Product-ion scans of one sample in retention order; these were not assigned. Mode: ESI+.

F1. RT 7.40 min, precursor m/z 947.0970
* 206.9961 -> 4
* 219.0964 -> 3
* 389.1083 -> 6
* 425.0822 -> 3
* 427.0840 -> 3
* 447.0672 -> 96
* 448.0709 -> 37
* 449.0645 -> 100
* 450.0674 -> 21
* 451.0594 -> 23
* 452.0613 -> 5
* 483.0433 -> 55
* 484.0472 -> 17
* 485.0399 -> 85
* 486.0444 -> 16
* 487.0373 -> 27
* 488.0407 -> 5
* 489.0333 -> 4

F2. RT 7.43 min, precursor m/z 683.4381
* 156.0694 -> 7
* 625.1637 -> 6
* 681.3939 -> 5
* 683.4335 -> 100

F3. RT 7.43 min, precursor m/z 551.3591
* 112.0208 -> 43
* 113.0215 -> 12
* 143.0639 -> 80
* 144.0671 -> 11
* 145.0618 -> 11
* 153.9992 -> 13
* 187.9776 -> 12
* 189.9763 -> 37
* 191.9725 -> 20
* 193.9692 -> 16
* 353.0787 -> 9
* 379.9048 -> 10
* 405.9068 -> 9
* 467.2627 -> 9
* 547.9636 -> 22
* 548.3982 -> 10
* 548.9728 -> 19
* 551.3545 -> 100

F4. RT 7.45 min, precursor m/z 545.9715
* 112.0216 -> 95
* 113.0234 -> 10
* 114.0173 -> 15
* 116.0254 -> 15
* 118.0253 -> 7
* 143.0644 -> 80
* 144.0665 -> 13
* 145.0598 -> 7
* 152.0021 -> 15
* 154.0001 -> 18
* 187.9791 -> 95
* 189.9750 -> 100
* 191.9735 -> 24
* 377.9165 -> 11
* 403.9083 -> 9
* 405.9072 -> 12
* 543.9695 -> 21
* 545.9659 -> 64

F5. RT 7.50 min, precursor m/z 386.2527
* 105.0667 -> 10
* 131.0830 -> 11
* 138.0336 -> 10
* 139.0419 -> 8
* 141.0650 -> 8
* 142.0801 -> 7
* 148.1113 -> 10
* 152.0518 -> 14
* 177.1237 -> 7
* 184.1193 -> 7
* 187.1477 -> 10
* 290.1773 -> 10
* 317.1700 -> 9
* 340.2087 -> 100
* 340.2747 -> 11
* 341.2120 -> 24
* 342.2139 -> 9
* 386.2502 -> 75

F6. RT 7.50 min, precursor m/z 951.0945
* 389.1081 -> 5
* 391.0993 -> 3
* 392.1033 -> 4
* 427.0811 -> 4
* 447.0667 -> 38
* 448.0694 -> 18
* 449.0637 -> 93
* 450.0663 -> 30
* 451.0638 -> 25
* 452.0674 -> 7
* 483.0449 -> 39
* 484.0475 -> 16
* 485.0417 -> 100
* 486.0429 -> 40
* 487.0399 -> 87
* 488.0417 -> 26
* 489.0382 -> 24
* 518.9880 -> 4

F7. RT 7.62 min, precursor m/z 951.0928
* 206.9976 -> 4
* 219.0944 -> 4
* 389.1055 -> 4
* 447.0677 -> 48
* 448.0700 -> 21
* 449.0645 -> 73
* 450.0689 -> 23
* 451.0622 -> 31
* 452.0652 -> 13
* 453.0596 -> 4
* 483.0436 -> 27
* 484.0457 -> 14
* 485.0409 -> 100
* 486.0431 -> 34
* 487.0399 -> 57
* 488.0398 -> 25
* 489.0346 -> 14
* 490.0467 -> 8

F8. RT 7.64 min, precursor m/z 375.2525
* 134.1108 -> 7
* 139.0567 -> 6
* 171.0833 -> 7
* 173.0921 -> 6
* 289.1501 -> 6
* 331.1833 -> 6
* 372.7061 -> 5
* 373.2297 -> 9
* 375.2503 -> 100

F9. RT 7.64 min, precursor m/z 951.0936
* 208.9931 -> 7
* 353.1295 -> 4
* 389.1071 -> 6
* 390.1108 -> 4
* 391.0991 -> 5
* 447.0674 -> 48
* 448.0718 -> 18
* 449.0643 -> 82
* 450.0649 -> 24
* 451.0610 -> 34
* 452.0622 -> 9
* 483.0448 -> 39
* 484.0479 -> 12
* 485.0414 -> 100
* 486.0450 -> 33
* 487.0390 -> 90
* 488.0412 -> 22
* 489.0338 -> 16

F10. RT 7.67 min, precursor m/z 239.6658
* 143.0741 -> 45
* 153.9895 -> 47
* 154.1062 -> 45
* 157.0878 -> 37
* 165.1048 -> 42
* 188.0506 -> 30
* 190.0509 -> 43
* 196.1062 -> 43
* 198.0600 -> 42
* 203.1130 -> 45
* 204.1176 -> 100
* 214.0556 -> 42
* 218.1322 -> 89
* 225.1468 -> 48
* 226.1518 -> 37

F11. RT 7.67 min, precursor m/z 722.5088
* 121.0681 -> 16
* 247.2098 -> 19
* 291.2236 -> 27
* 372.2132 -> 12
* 375.2423 -> 15
* 447.0643 -> 17
* 501.0010 -> 28
* 504.1621 -> 19
* 591.1547 -> 21
* 651.1677 -> 21
* 719.4930 -> 20
* 722.4988 -> 100

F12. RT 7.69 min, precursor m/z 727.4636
* 181.0840 -> 5
* 216.1204 -> 5
* 375.2596 -> 4
* 447.0627 -> 3
* 483.0292 -> 4
* 486.0436 -> 5
* 555.8193 -> 5
* 712.4289 -> 5
* 723.5052 -> 6
* 727.4597 -> 100

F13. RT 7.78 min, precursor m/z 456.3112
* 109.0659 -> 6
* 110.9988 -> 4
* 117.0667 -> 5
* 134.0970 -> 64
* 143.0257 -> 37
* 144.0354 -> 11
* 146.9776 -> 6
* 147.9854 -> 6
* 148.9902 -> 4
* 171.0212 -> 10
* 179.0019 -> 100
* 188.0525 -> 25
* 206.9985 -> 60
* 219.0961 -> 93
* 242.9753 -> 98
* 315.1817 -> 6
* 339.2269 -> 5
* 441.3220 -> 10

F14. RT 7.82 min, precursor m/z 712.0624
* 134.0953 -> 8
* 179.0162 -> 6
* 188.0541 -> 17
* 206.9967 -> 7
* 219.0928 -> 14
* 244.9756 -> 9
* 353.1281 -> 8
* 391.1125 -> 7
* 429.0521 -> 8
* 444.0598 -> 59
* 445.0604 -> 100
* 446.0562 -> 43
* 447.0599 -> 14
* 449.0663 -> 7
* 451.1928 -> 7
* 485.0503 -> 8
* 499.0062 -> 14
* 501.0033 -> 9

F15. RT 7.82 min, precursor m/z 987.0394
* 134.0954 -> 14
* 188.0515 -> 23
* 219.0930 -> 17
* 283.0211 -> 12
* 389.1114 -> 40
* 391.1058 -> 22
* 401.0339 -> 12
* 415.0568 -> 12
* 417.0520 -> 19
* 425.0851 -> 14
* 461.0640 -> 16
* 487.0068 -> 54
* 488.0097 -> 22
* 489.0040 -> 100
* 490.0060 -> 29
* 491.0024 -> 30
* 492.0079 -> 15
* 524.9838 -> 14

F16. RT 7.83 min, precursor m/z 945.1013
* 219.0950 -> 2
* 389.1085 -> 3
* 447.0696 -> 90
* 448.0716 -> 17
* 449.0667 -> 60
* 450.0688 -> 13
* 451.0638 -> 9
* 452.0656 -> 2
* 483.0465 -> 100
* 484.0486 -> 17
* 485.0434 -> 95
* 486.0465 -> 18
* 487.0399 -> 23
* 488.0419 -> 4

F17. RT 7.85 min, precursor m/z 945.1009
* 389.1087 -> 4
* 425.0854 -> 2
* 447.0681 -> 82
* 448.0705 -> 21
* 449.0659 -> 51
* 450.0671 -> 11
* 451.0617 -> 9
* 452.0657 -> 2
* 483.0451 -> 100
* 484.0470 -> 16
* 485.0425 -> 77
* 486.0443 -> 14
* 487.0385 -> 24
* 488.0411 -> 4
* 489.0371 -> 2

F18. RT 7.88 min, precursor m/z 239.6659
* 140.0983 -> 10
* 143.0724 -> 7
* 147.1073 -> 7
* 151.0847 -> 14
* 154.1087 -> 10
* 157.0885 -> 11
* 165.1025 -> 10
* 175.0852 -> 6
* 181.0873 -> 13
* 182.0853 -> 9
* 189.0947 -> 9
* 190.1028 -> 8
* 196.1044 -> 22
* 204.1184 -> 43
* 210.1205 -> 8
* 218.1342 -> 100
* 225.1470 -> 29
* 226.1469 -> 12

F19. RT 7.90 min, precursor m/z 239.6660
* 107.0477 -> 16
* 140.0944 -> 11
* 150.0798 -> 13
* 151.0885 -> 11
* 154.1101 -> 13
* 157.0889 -> 10
* 165.1056 -> 20
* 167.0754 -> 13
* 171.1030 -> 11
* 181.0897 -> 17
* 182.0894 -> 12
* 187.0959 -> 7
* 196.1063 -> 29
* 203.1124 -> 31
* 204.1197 -> 76
* 218.1350 -> 100
* 219.1371 -> 8
* 225.1440 -> 55

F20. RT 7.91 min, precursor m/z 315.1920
* 161.1346 -> 6
* 313.1278 -> 10
* 315.1931 -> 100

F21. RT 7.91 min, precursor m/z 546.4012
* 131.0717 -> 36
* 133.0932 -> 25
* 221.1463 -> 27
* 247.2151 -> 52
* 272.1581 -> 31
* 273.1511 -> 24
* 315.1739 -> 38
* 319.7059 -> 31
* 331.1701 -> 28
* 403.2366 -> 30
* 463.3024 -> 28
* 464.3146 -> 100
* 492.3755 -> 42
* 493.3911 -> 38
* 523.2638 -> 27
* 529.3721 -> 45
* 530.3821 -> 39
* 546.3978 -> 46

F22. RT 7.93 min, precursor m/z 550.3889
* 156.0768 -> 4
* 183.1159 -> 5
* 287.1531 -> 3
* 304.1807 -> 4
* 315.2047 -> 3
* 464.3136 -> 17
* 464.4006 -> 5
* 465.3167 -> 15
* 466.3125 -> 6
* 532.3834 -> 4
* 534.2360 -> 5
* 548.2952 -> 3
* 548.3624 -> 9
* 550.3875 -> 100

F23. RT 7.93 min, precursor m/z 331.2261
* 226.0024 -> 7
* 252.0830 -> 6
* 256.1441 -> 6
* 289.1080 -> 6
* 329.2458 -> 10
* 331.2256 -> 100

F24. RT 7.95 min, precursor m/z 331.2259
* 137.0960 -> 5
* 161.0948 -> 4
* 171.0807 -> 5
* 240.2664 -> 4
* 283.1573 -> 4
* 301.2787 -> 5
* 307.1511 -> 4
* 329.2502 -> 9
* 331.2243 -> 100

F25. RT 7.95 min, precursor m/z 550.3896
* 156.0762 -> 5
* 259.1481 -> 7
* 280.0366 -> 7
* 305.1113 -> 5
* 464.3153 -> 15
* 465.2428 -> 6
* 546.8936 -> 5
* 547.1454 -> 5
* 548.3689 -> 4
* 550.3862 -> 100

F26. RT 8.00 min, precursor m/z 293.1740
* 137.0966 -> 9
* 137.1144 -> 6
* 149.0202 -> 10
* 155.0202 -> 6
* 160.0780 -> 4
* 181.0441 -> 9
* 251.1141 -> 8
* 293.1715 -> 100

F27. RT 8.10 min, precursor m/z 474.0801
* 145.0222 -> 48
* 194.1173 -> 23
* 206.9969 -> 19
* 325.6974 -> 31
* 329.2039 -> 22
* 413.2303 -> 19
* 434.2577 -> 100
* 436.1077 -> 40
* 446.1793 -> 32
* 449.2874 -> 47
* 455.3408 -> 35
* 464.8076 -> 31
* 472.0884 -> 43
* 472.2791 -> 32

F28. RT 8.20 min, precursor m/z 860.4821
* 100.1163 -> 4
* 134.0986 -> 4
* 135.1061 -> 4
* 171.1441 -> 4
* 199.1429 -> 7
* 244.1334 -> 100
* 258.1549 -> 10
* 262.0915 -> 4
* 262.1388 -> 10
* 279.1196 -> 6
* 344.2556 -> 6
* 406.2113 -> 13
* 406.2386 -> 6
* 452.2276 -> 5
* 622.3577 -> 7
* 667.3617 -> 6
* 820.1180 -> 5
* 860.4865 -> 22

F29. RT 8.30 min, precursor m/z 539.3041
* 105.0706 -> 4
* 156.0867 -> 4
* 371.1021 -> 5
* 406.2030 -> 5
* 421.2410 -> 15
* 434.2444 -> 18
* 435.2529 -> 21
* 436.2564 -> 18
* 448.2648 -> 4
* 451.2483 -> 10
* 463.2904 -> 9
* 492.2486 -> 5
* 494.2668 -> 8
* 507.2722 -> 30
* 508.2832 -> 12
* 509.2877 -> 7
* 511.2571 -> 4
* 539.3004 -> 100

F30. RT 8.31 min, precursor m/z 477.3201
* 131.0852 -> 9
* 177.1234 -> 9
* 194.1532 -> 7
* 215.0870 -> 7
* 315.1559 -> 9
* 347.2244 -> 12
* 376.2516 -> 6
* 377.1992 -> 7
* 433.1902 -> 6
* 435.2610 -> 6
* 460.2834 -> 9
* 477.3181 -> 100

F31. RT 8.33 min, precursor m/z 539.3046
* 48.9577 -> 5
* 267.2068 -> 5
* 359.2175 -> 5
* 407.2352 -> 9
* 421.2373 -> 26
* 422.2429 -> 7
* 434.2451 -> 10
* 435.2506 -> 22
* 436.2538 -> 11
* 449.2656 -> 5
* 451.2507 -> 8
* 476.2677 -> 6
* 477.2246 -> 5
* 494.2730 -> 7
* 507.2744 -> 34
* 508.2805 -> 16
* 537.3607 -> 5
* 539.3026 -> 100

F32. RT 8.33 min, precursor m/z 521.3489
* 225.0492 -> 6
* 244.9595 -> 5
* 279.2046 -> 5
* 282.1500 -> 5
* 293.1149 -> 5
* 321.1910 -> 4
* 364.1128 -> 4
* 381.1803 -> 4
* 382.1782 -> 4
* 399.3349 -> 5
* 423.2209 -> 5
* 481.1646 -> 5
* 518.1987 -> 3
* 521.3422 -> 100

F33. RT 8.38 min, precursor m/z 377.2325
* 117.0720 -> 5
* 125.0593 -> 8
* 134.1088 -> 7
* 169.0988 -> 6
* 175.1165 -> 4
* 214.1544 -> 6
* 248.1327 -> 5
* 295.1712 -> 5
* 301.2196 -> 7
* 309.1764 -> 5
* 374.2560 -> 6
* 375.2528 -> 7
* 377.2287 -> 100

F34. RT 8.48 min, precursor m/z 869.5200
* 331.2056 -> 14
* 345.2128 -> 22
* 446.2504 -> 16
* 448.2379 -> 12
* 486.3008 -> 37
* 501.2386 -> 17
* 502.2487 -> 13
* 508.2427 -> 18
* 633.3167 -> 15
* 755.4349 -> 39
* 756.4274 -> 16
* 774.4456 -> 21
* 812.5177 -> 14
* 852.5148 -> 44
* 853.5077 -> 17
* 854.5275 -> 13
* 856.4701 -> 15
* 869.5142 -> 100

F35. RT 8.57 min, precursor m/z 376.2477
* 122.1091 -> 4
* 133.0899 -> 4
* 137.0957 -> 4
* 152.0557 -> 6
* 290.2055 -> 3
* 291.1672 -> 3
* 309.1703 -> 6
* 316.2233 -> 4
* 317.2364 -> 5
* 320.1967 -> 5
* 342.1734 -> 3
* 343.2045 -> 6
* 373.1127 -> 4
* 374.2516 -> 14
* 376.2477 -> 100

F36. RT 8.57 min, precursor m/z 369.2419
* 111.0805 -> 7
* 133.1038 -> 5
* 134.1083 -> 9
* 136.1106 -> 12
* 164.1074 -> 7
* 182.1193 -> 23
* 200.1339 -> 5
* 242.1423 -> 9
* 245.2428 -> 7
* 309.1709 -> 8
* 327.2313 -> 6
* 340.2083 -> 6
* 354.2703 -> 5
* 367.1456 -> 6
* 367.2264 -> 14
* 369.2399 -> 100

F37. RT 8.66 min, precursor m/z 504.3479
* 136.0570 -> 8
* 144.0816 -> 8
* 163.9966 -> 7
* 254.0084 -> 7
* 336.1819 -> 10
* 432.2868 -> 8
* 433.2973 -> 16
* 464.0017 -> 8
* 475.2157 -> 8
* 502.2595 -> 7
* 502.3737 -> 8
* 504.3445 -> 100

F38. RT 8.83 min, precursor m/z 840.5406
* 161.1313 -> 4
* 227.2148 -> 4
* 239.1521 -> 3
* 241.1608 -> 5
* 255.1011 -> 4
* 323.1982 -> 20
* 324.2027 -> 12
* 355.2213 -> 5
* 356.2270 -> 5
* 383.2194 -> 23
* 384.2181 -> 9
* 420.2874 -> 100
* 421.2890 -> 28
* 422.2948 -> 11
* 443.2421 -> 31
* 443.2951 -> 3
* 444.2436 -> 23
* 445.2402 -> 4

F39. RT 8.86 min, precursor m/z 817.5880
* 341.1726 -> 3
* 345.1678 -> 6
* 388.2460 -> 3
* 399.2201 -> 5
* 420.2875 -> 100
* 421.2888 -> 39
* 422.2909 -> 12
* 425.2352 -> 3
* 455.2933 -> 4
* 516.3409 -> 4
* 653.3416 -> 4
* 815.5215 -> 3
* 815.5685 -> 4

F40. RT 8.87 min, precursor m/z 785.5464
* 149.0980 -> 8
* 166.0841 -> 7
* 176.1048 -> 7
* 194.1198 -> 11
* 213.1294 -> 6
* 276.1216 -> 12
* 277.1205 -> 7
* 341.1772 -> 10
* 383.2235 -> 7
* 388.2458 -> 100
* 389.2517 -> 16
* 391.2807 -> 11
* 420.2874 -> 74
* 421.2857 -> 19
* 422.3082 -> 12
* 488.2187 -> 8
* 647.2101 -> 8
* 780.4182 -> 10

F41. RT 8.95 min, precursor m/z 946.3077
* 168.0709 -> 9
* 225.0551 -> 7
* 246.1312 -> 7
* 267.1743 -> 7
* 341.1720 -> 17
* 475.9934 -> 18
* 503.9854 -> 100
* 504.9881 -> 16
* 591.2652 -> 9
* 617.0695 -> 53
* 618.0769 -> 18
* 619.0789 -> 6
* 852.8912 -> 7
* 857.2533 -> 29
* 859.2675 -> 8
* 928.4980 -> 7

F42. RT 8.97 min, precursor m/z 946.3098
* 100.1110 -> 9
* 107.0963 -> 6
* 108.0951 -> 7
* 127.1489 -> 6
* 163.1140 -> 8
* 218.1525 -> 5
* 234.9987 -> 5
* 323.2386 -> 7
* 431.1303 -> 6
* 434.1377 -> 6
* 475.9951 -> 17
* 503.9888 -> 100
* 504.9918 -> 28
* 617.0740 -> 65
* 618.0764 -> 11
* 812.7708 -> 6
* 857.2596 -> 15
* 858.2606 -> 15

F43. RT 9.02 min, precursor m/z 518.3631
* 120.0564 -> 2
* 173.0801 -> 2
* 174.1453 -> 3
* 216.9633 -> 3
* 220.1331 -> 2
* 220.9361 -> 3
* 287.1361 -> 3
* 291.1799 -> 3
* 303.1875 -> 2
* 316.1901 -> 2
* 336.0723 -> 2
* 432.2878 -> 31
* 433.2894 -> 10
* 434.2922 -> 5
* 515.2527 -> 3
* 515.3929 -> 5
* 516.4149 -> 4
* 518.3597 -> 100

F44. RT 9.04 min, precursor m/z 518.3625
* 165.1038 -> 7
* 173.0762 -> 6
* 187.0771 -> 5
* 214.0962 -> 6
* 231.2101 -> 6
* 236.0661 -> 4
* 305.0979 -> 6
* 432.2915 -> 14
* 433.2914 -> 7
* 452.7353 -> 6
* 474.3271 -> 6
* 516.3010 -> 4
* 516.3408 -> 5
* 518.3602 -> 100

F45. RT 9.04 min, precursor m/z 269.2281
* 109.1004 -> 9
* 121.1033 -> 11
* 129.0712 -> 7
* 145.0973 -> 6
* 158.1010 -> 7
* 175.1441 -> 9
* 185.1268 -> 8
* 189.1636 -> 7
* 199.1472 -> 6
* 211.2047 -> 28
* 212.1944 -> 9
* 213.1641 -> 6
* 226.1649 -> 6
* 229.2166 -> 100
* 230.2197 -> 21
* 247.2267 -> 36
* 267.1181 -> 8
* 269.2268 -> 22

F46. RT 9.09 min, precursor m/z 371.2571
* 119.0864 -> 12
* 121.1018 -> 12
* 143.0869 -> 11
* 147.1185 -> 13
* 157.1039 -> 13
* 159.1150 -> 22
* 161.1338 -> 13
* 163.1494 -> 10
* 175.1524 -> 10
* 203.1412 -> 11
* 227.1809 -> 12
* 269.2296 -> 21
* 309.2178 -> 96
* 310.2208 -> 23
* 368.4220 -> 10
* 369.2419 -> 13
* 369.2992 -> 13
* 371.2545 -> 100

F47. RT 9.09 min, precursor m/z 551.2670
* 153.1637 -> 6
* 157.0939 -> 8
* 202.0712 -> 6
* 337.3093 -> 6
* 361.2876 -> 6
* 446.2101 -> 6
* 450.2011 -> 11
* 460.2256 -> 9
* 463.2087 -> 13
* 466.3319 -> 6
* 495.2731 -> 7
* 523.2735 -> 10
* 524.2724 -> 13
* 533.2544 -> 17
* 534.2476 -> 9
* 548.4637 -> 9
* 549.2646 -> 9
* 551.2637 -> 100

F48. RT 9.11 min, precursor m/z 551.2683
* 435.2247 -> 6
* 446.1980 -> 5
* 447.2101 -> 5
* 448.2282 -> 5
* 449.1900 -> 6
* 452.2314 -> 6
* 460.2230 -> 14
* 461.2327 -> 14
* 463.2079 -> 14
* 464.2119 -> 6
* 505.2471 -> 5
* 523.2697 -> 9
* 524.2618 -> 7
* 533.2531 -> 33
* 534.2541 -> 14
* 535.2652 -> 4
* 536.2340 -> 5
* 551.2651 -> 100

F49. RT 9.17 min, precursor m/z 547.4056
* 293.1773 -> 28
* 311.1873 -> 100
* 312.1909 -> 15
* 329.2017 -> 25
* 421.2265 -> 9
* 435.2094 -> 12
* 449.2333 -> 17
* 450.2353 -> 11
* 460.2252 -> 11
* 461.2299 -> 15
* 463.2082 -> 20
* 477.2200 -> 11
* 477.2648 -> 12
* 495.2773 -> 10
* 507.2458 -> 10
* 523.2722 -> 10
* 533.2552 -> 44
* 534.2538 -> 12

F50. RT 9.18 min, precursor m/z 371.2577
* 132.1006 -> 5
* 189.0638 -> 6
* 293.1774 -> 14
* 309.2266 -> 10
* 310.2254 -> 7
* 311.1957 -> 11
* 312.1925 -> 7
* 326.6702 -> 8
* 340.2175 -> 7
* 341.2118 -> 8
* 342.2182 -> 5
* 368.4266 -> 11
* 369.2364 -> 8
* 369.2942 -> 36
* 371.2549 -> 100

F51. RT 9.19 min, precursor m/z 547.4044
* 293.1791 -> 51
* 294.1844 -> 15
* 311.1901 -> 90
* 312.1904 -> 36
* 329.1973 -> 59
* 330.2018 -> 26
* 421.2304 -> 15
* 431.1942 -> 15
* 450.2388 -> 19
* 460.2296 -> 29
* 461.2394 -> 27
* 462.2162 -> 16
* 463.2115 -> 52
* 477.2631 -> 17
* 523.2686 -> 52
* 533.2552 -> 100
* 545.3804 -> 35
* 547.4022 -> 51

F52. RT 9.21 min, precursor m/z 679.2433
* 142.1243 -> 8
* 297.2265 -> 10
* 329.1480 -> 12
* 339.2111 -> 8
* 365.7313 -> 8
* 488.2180 -> 8
* 532.2186 -> 12
* 560.2004 -> 24
* 561.2068 -> 19
* 588.1990 -> 23
* 589.1982 -> 13
* 590.2086 -> 8
* 592.1918 -> 9
* 593.1863 -> 9
* 619.2145 -> 9
* 677.4391 -> 9
* 677.6325 -> 9
* 679.2415 -> 100

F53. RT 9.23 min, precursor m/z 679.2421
* 311.1872 -> 10
* 353.2648 -> 9
* 547.2364 -> 16
* 548.2296 -> 9
* 548.2678 -> 12
* 560.2025 -> 71
* 561.2071 -> 39
* 562.2115 -> 9
* 569.1838 -> 9
* 588.1999 -> 44
* 589.2065 -> 20
* 590.2043 -> 10
* 592.2105 -> 9
* 593.2109 -> 13
* 602.2169 -> 17
* 619.2258 -> 18
* 629.2230 -> 10
* 679.2368 -> 100

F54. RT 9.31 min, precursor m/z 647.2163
* 271.1549 -> 8
* 297.1293 -> 11
* 299.1959 -> 9
* 311.1934 -> 9
* 329.2094 -> 9
* 392.2453 -> 11
* 393.2618 -> 9
* 510.1675 -> 9
* 526.2072 -> 13
* 532.2112 -> 9
* 533.2117 -> 9
* 541.2037 -> 9
* 542.1949 -> 33
* 543.1938 -> 39
* 571.1964 -> 20
* 585.2084 -> 10
* 645.4649 -> 9
* 647.2123 -> 100

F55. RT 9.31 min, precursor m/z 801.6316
* 293.1318 -> 6
* 293.1794 -> 43
* 294.1811 -> 13
* 297.1704 -> 7
* 311.1896 -> 100
* 312.1918 -> 22
* 313.1887 -> 5
* 315.1864 -> 7
* 325.0870 -> 6
* 329.2002 -> 53
* 330.2012 -> 9
* 353.2652 -> 4
* 547.4023 -> 86
* 548.4072 -> 43
* 549.4154 -> 8
* 675.2584 -> 6
* 798.4281 -> 4
* 799.5414 -> 6

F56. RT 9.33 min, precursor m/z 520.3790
* 137.0655 -> 2
* 223.0934 -> 2
* 236.0749 -> 3
* 434.3036 -> 8
* 435.3083 -> 3
* 448.3156 -> 10
* 449.3240 -> 4
* 457.0987 -> 2
* 477.3540 -> 2
* 518.3646 -> 3
* 520.3770 -> 100

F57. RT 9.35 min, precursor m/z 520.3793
* 120.9820 -> 2
* 349.1215 -> 3
* 349.2738 -> 2
* 403.2021 -> 1
* 411.2382 -> 2
* 434.3044 -> 5
* 435.3052 -> 5
* 435.3393 -> 2
* 436.3093 -> 3
* 447.3116 -> 2
* 448.3170 -> 11
* 449.3191 -> 10
* 463.1880 -> 2
* 517.2677 -> 3
* 517.3763 -> 2
* 518.3478 -> 6
* 518.4164 -> 3
* 520.3759 -> 100

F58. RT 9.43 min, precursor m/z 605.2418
* 475.2130 -> 18
* 476.2218 -> 38
* 477.2256 -> 20
* 485.2309 -> 25
* 493.2197 -> 16
* 499.2151 -> 27
* 503.2428 -> 55
* 515.2476 -> 20
* 517.2145 -> 16
* 521.2560 -> 30
* 531.2380 -> 66
* 549.2466 -> 45
* 550.2556 -> 100
* 559.2318 -> 66
* 577.2454 -> 26
* 591.2604 -> 78
* 603.2179 -> 22
* 605.2361 -> 23

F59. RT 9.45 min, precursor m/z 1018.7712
* 401.2177 -> 4
* 426.3036 -> 4
* 448.3194 -> 16
* 449.3227 -> 4
* 493.9872 -> 4
* 518.3585 -> 8
* 520.3751 -> 100
* 521.3807 -> 50
* 522.3864 -> 11
* 522.4455 -> 4
* 523.3881 -> 5

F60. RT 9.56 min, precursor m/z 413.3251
* 133.1014 -> 6
* 136.0592 -> 16
* 153.0558 -> 9
* 159.0927 -> 7
* 171.0595 -> 5
* 201.1590 -> 8
* 350.3834 -> 6
* 371.1829 -> 9
* 382.3975 -> 7
* 413.3241 -> 100

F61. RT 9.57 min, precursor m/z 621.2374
* 420.2278 -> 21
* 421.2342 -> 31
* 451.2105 -> 67
* 465.2291 -> 51
* 466.2366 -> 56
* 476.2411 -> 17
* 492.2161 -> 40
* 493.2564 -> 52
* 494.2642 -> 26
* 503.2436 -> 47
* 521.2563 -> 58
* 523.2315 -> 40
* 537.2493 -> 36
* 538.2568 -> 100
* 547.2311 -> 17
* 565.2438 -> 76
* 619.2164 -> 21
* 621.2341 -> 42

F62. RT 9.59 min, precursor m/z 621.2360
* 451.2106 -> 57
* 452.2165 -> 22
* 465.2257 -> 37
* 466.2350 -> 49
* 474.2381 -> 18
* 492.2141 -> 28
* 493.2584 -> 50
* 494.2679 -> 29
* 503.2421 -> 25
* 521.2516 -> 37
* 523.2352 -> 17
* 537.2493 -> 28
* 538.2561 -> 100
* 547.2346 -> 18
* 565.2443 -> 79
* 566.2499 -> 18
* 619.2181 -> 28
* 621.2296 -> 23

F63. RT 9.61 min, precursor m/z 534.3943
* 104.0577 -> 7
* 119.0880 -> 9
* 182.0860 -> 5
* 210.1476 -> 7
* 219.1725 -> 6
* 223.0616 -> 5
* 446.3124 -> 5
* 447.9817 -> 7
* 448.3157 -> 21
* 449.3287 -> 15
* 450.3141 -> 6
* 531.3600 -> 5
* 531.4307 -> 5
* 532.3294 -> 5
* 532.3941 -> 7
* 534.3924 -> 100

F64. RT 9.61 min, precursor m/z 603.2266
* 267.1219 -> 13
* 444.2322 -> 10
* 471.2234 -> 14
* 483.2162 -> 10
* 485.1885 -> 10
* 490.2265 -> 10
* 497.1950 -> 10
* 498.2015 -> 40
* 499.2095 -> 52
* 500.2198 -> 30
* 501.2281 -> 32
* 502.2282 -> 14
* 527.2078 -> 38
* 528.2026 -> 11
* 529.2246 -> 22
* 530.2201 -> 14
* 547.2299 -> 11
* 603.2212 -> 100

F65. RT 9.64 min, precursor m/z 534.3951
* 152.0825 -> 2
* 232.1330 -> 2
* 236.0777 -> 2
* 237.1543 -> 1
* 263.2478 -> 2
* 333.9460 -> 2
* 358.3716 -> 1
* 371.0982 -> 2
* 422.2060 -> 2
* 448.3165 -> 21
* 449.3218 -> 7
* 532.2672 -> 1
* 532.3862 -> 3
* 534.3902 -> 100

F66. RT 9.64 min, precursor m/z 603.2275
* 456.2353 -> 7
* 471.2186 -> 6
* 473.2264 -> 6
* 483.2038 -> 9
* 484.1938 -> 7
* 488.2115 -> 8
* 490.2378 -> 5
* 497.2013 -> 11
* 498.2008 -> 27
* 499.2068 -> 32
* 500.2154 -> 25
* 501.2210 -> 18
* 516.2148 -> 7
* 527.2058 -> 19
* 528.2057 -> 16
* 529.2177 -> 9
* 530.2268 -> 6
* 603.2218 -> 100

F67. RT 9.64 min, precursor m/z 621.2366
* 472.2216 -> 44
* 474.2377 -> 44
* 485.2335 -> 18
* 488.2203 -> 18
* 498.2021 -> 21
* 499.2106 -> 20
* 503.2386 -> 31
* 521.2558 -> 20
* 531.2383 -> 41
* 532.2210 -> 18
* 538.2470 -> 38
* 549.2465 -> 22
* 550.2551 -> 37
* 551.2583 -> 31
* 559.2358 -> 29
* 605.2709 -> 19
* 619.2170 -> 85
* 621.2308 -> 100

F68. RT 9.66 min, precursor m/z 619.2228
* 472.2261 -> 26
* 473.2313 -> 22
* 474.2433 -> 24
* 488.2231 -> 18
* 489.2261 -> 21
* 498.2056 -> 31
* 499.2119 -> 20
* 503.2419 -> 25
* 515.2482 -> 36
* 521.2535 -> 22
* 531.2425 -> 63
* 549.2526 -> 23
* 550.2560 -> 53
* 551.2641 -> 41
* 559.2311 -> 40
* 577.2454 -> 24
* 605.2712 -> 26
* 619.2208 -> 100

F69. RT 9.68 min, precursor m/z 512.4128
* 93.0692 -> 5
* 109.0996 -> 5
* 131.0876 -> 8
* 133.1016 -> 4
* 135.1213 -> 6
* 147.1165 -> 4
* 153.1286 -> 6
* 157.1004 -> 5
* 170.1531 -> 7
* 171.1127 -> 5
* 325.2485 -> 6
* 382.2226 -> 5
* 426.3365 -> 12
* 427.3436 -> 4
* 494.3990 -> 100
* 495.4034 -> 42
* 496.4065 -> 13
* 512.4081 -> 22

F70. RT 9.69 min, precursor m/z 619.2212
* 473.2306 -> 40
* 476.2162 -> 79
* 477.2273 -> 35
* 477.2665 -> 33
* 494.2719 -> 34
* 499.2117 -> 37
* 503.2415 -> 92
* 515.2460 -> 50
* 521.2524 -> 92
* 531.2408 -> 100
* 533.2587 -> 33
* 549.2552 -> 81
* 550.2543 -> 98
* 551.2625 -> 94
* 559.2368 -> 98
* 560.2343 -> 46
* 605.2773 -> 91
* 619.2191 -> 52

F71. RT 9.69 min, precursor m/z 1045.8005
* 384.1064 -> 2
* 448.3165 -> 4
* 532.3686 -> 2
* 534.3914 -> 100
* 535.3951 -> 27
* 536.3967 -> 10
* 537.3896 -> 3
* 609.2665 -> 4
* 631.2484 -> 2
* 713.3475 -> 2

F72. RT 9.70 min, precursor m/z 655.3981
* 149.0565 -> 16
* 163.1130 -> 32
* 219.1738 -> 31
* 267.1227 -> 64
* 323.1862 -> 100
* 324.1887 -> 18
* 415.1742 -> 15
* 433.1870 -> 22
* 471.2368 -> 28
* 472.2484 -> 16
* 489.2476 -> 46
* 527.2990 -> 41
* 528.3066 -> 17
* 543.2659 -> 16
* 545.3109 -> 51
* 546.3194 -> 21
* 641.4244 -> 15
* 655.3973 -> 28

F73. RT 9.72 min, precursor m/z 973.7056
* 446.3045 -> 7
* 448.3171 -> 16
* 449.3262 -> 5
* 450.3229 -> 3
* 462.2938 -> 9
* 463.2951 -> 7
* 532.3698 -> 5
* 533.2698 -> 4
* 534.3910 -> 100
* 535.3937 -> 45
* 536.4041 -> 11
* 536.4726 -> 3
* 631.2462 -> 3
* 681.4326 -> 5
* 969.6252 -> 4
* 971.4921 -> 3

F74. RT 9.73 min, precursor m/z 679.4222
* 121.0634 -> 5
* 169.0262 -> 5
* 184.0694 -> 4
* 262.1625 -> 4
* 267.1233 -> 4
* 298.7014 -> 3
* 380.2361 -> 3
* 401.2339 -> 3
* 436.1990 -> 3
* 473.2660 -> 3
* 527.3135 -> 5
* 593.2882 -> 4
* 645.2604 -> 3
* 663.3967 -> 4
* 676.3978 -> 3
* 676.4382 -> 3
* 677.3792 -> 9
* 679.4195 -> 100

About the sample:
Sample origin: Cyanobacteria
Mass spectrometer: maXis
Preparation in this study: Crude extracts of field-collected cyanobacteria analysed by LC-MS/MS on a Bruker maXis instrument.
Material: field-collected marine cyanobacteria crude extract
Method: maXis LC-MS/MS
Study: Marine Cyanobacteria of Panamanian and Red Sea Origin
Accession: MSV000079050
